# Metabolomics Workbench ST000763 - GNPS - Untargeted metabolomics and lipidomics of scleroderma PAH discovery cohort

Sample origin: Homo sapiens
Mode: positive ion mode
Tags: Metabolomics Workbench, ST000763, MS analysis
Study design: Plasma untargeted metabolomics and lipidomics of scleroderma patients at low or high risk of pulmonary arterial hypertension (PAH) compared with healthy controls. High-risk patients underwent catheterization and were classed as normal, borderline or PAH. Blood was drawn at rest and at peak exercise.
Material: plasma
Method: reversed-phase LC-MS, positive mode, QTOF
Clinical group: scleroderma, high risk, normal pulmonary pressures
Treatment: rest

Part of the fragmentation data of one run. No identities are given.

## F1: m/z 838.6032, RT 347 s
184.073 140
780.554 999
838.606 177

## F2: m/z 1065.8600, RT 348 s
184.073 132
542.497 53
666.481 116
703.568 999
704.568 44
723.209 11
725.555 593
726.573 17
806.101 11
1065.845 337

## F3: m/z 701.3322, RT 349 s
184.072 999

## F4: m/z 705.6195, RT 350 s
86.098 14
125.000 30
184.074 999
185.077 368
186.078 167
687.571 47
703.332 16

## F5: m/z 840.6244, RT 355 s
184.074 139
627.533 13
653.552 17
782.569 999

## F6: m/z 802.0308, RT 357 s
146.980 96
184.073 540
203.144 81
219.175 999
220.169 84
341.303 56
500.314 51
502.338 68
546.526 88
619.477 217
742.495 80
743.460 124
744.556 400
758.527 21
784.529 95
787.564 32
798.577 150
802.040 940

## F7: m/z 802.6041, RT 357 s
146.985 24
184.073 231
185.076 25
219.174 475
220.178 190
597.484 47
603.529 28
619.472 412
729.597 23
743.461 460
744.553 999
759.023 41
785.528 105

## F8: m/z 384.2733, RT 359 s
67.057 28
118.921 56
162.948 266
222.027 13
253.160 14
262.244 21
262.260 83
288.928 29
375.272 510
384.275 999

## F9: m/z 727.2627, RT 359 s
146.985 50
184.075 125
543.485 43
543.498 182
544.505 761
544.539 64
586.461 89
586.506 89
666.468 95
667.476 386
668.462 92
668.488 999
669.461 119
725.563 581

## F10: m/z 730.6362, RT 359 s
86.098 20
125.000 49
184.073 999
185.076 355
712.585 95
728.262 37

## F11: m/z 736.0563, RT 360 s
86.096 80
184.071 497
185.080 272
186.080 150
522.507 49
522.534 98
528.521 99
552.536 727
676.506 34
676.534 543
732.542 140
732.575 70
736.056 999

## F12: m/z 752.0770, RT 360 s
86.097 27
146.982 30
308.292 20
528.497 51
550.498 35
568.507 787
569.486 20
569.515 91
692.497 999
692.550 28
693.503 279
